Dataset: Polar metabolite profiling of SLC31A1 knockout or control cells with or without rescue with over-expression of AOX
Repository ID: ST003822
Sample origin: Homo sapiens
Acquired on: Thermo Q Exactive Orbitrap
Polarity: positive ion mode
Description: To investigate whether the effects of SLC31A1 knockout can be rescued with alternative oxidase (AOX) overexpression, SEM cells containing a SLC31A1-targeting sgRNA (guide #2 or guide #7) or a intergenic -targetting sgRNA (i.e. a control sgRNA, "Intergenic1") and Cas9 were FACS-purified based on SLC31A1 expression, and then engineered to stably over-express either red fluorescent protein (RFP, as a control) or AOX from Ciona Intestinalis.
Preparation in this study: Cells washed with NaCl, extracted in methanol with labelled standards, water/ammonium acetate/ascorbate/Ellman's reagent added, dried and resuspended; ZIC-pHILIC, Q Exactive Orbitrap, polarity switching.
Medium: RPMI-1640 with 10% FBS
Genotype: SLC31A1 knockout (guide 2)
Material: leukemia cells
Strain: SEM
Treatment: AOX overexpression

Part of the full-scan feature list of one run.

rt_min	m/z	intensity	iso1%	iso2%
5.37	166.097	6.5e5	10	-
5.50	204.123	1.7e6	10	-
5.52	158.117	4.3e5	9	-
5.52	283.038	4.1e5	-	-
5.57	263.076	1.8e6	-	-
5.57	245.065	7.9e5	13	-
5.62	83.060	1.0e6	-	-
5.64	231.097	1.5e6	-	-
5.67	118.086	1.6e7	6	-
5.69	92.110	1.5e6	-	-
5.72	132.102	1.1e7	0	1
5.72	139.119	8.9e6	0	-
5.72	86.096	2.7e6	-	-
5.72	133.105	8.6e5	8	-
5.74	102.055	9.0e6	-	-
5.82	90.055	4.1e5	-	-
5.84	156.072	2.3e6	-	-
5.84	144.982	5.7e5	-	-
5.84	133.032	3.7e5	-	-
5.89	102.055	1.8e7	4	-
5.94	121.069	8.8e5	-	-
5.99	205.097	1.0e6	-	-
6.01	102.055	2.2e7	4	-
6.01	120.065	1.9e7	-	-
6.01	156.072	6.5e6	-	-
6.01	203.103	5.7e6	-	-
6.01	188.071	1.4e6	13	-
6.01	143.081	1.2e6	-	-
6.01	84.044	6.5e5	-	-
6.01	138.076	5.4e5	-	-
6.01	72.044	3.8e5	-	-
6.04	83.060	1.2e6	-	-
6.04	119.082	7.1e5	-	-
6.04	516.037	4.9e5	-	-
6.06	150.058	2.7e6	7	6
6.06	548.010	6.4e5	23	18
6.09	138.049	2.4e6	-	-
6.09	133.032	1.1e6	6	5
6.09	204.106	5.2e5	9	-
6.14	156.072	7.5e6	-	-
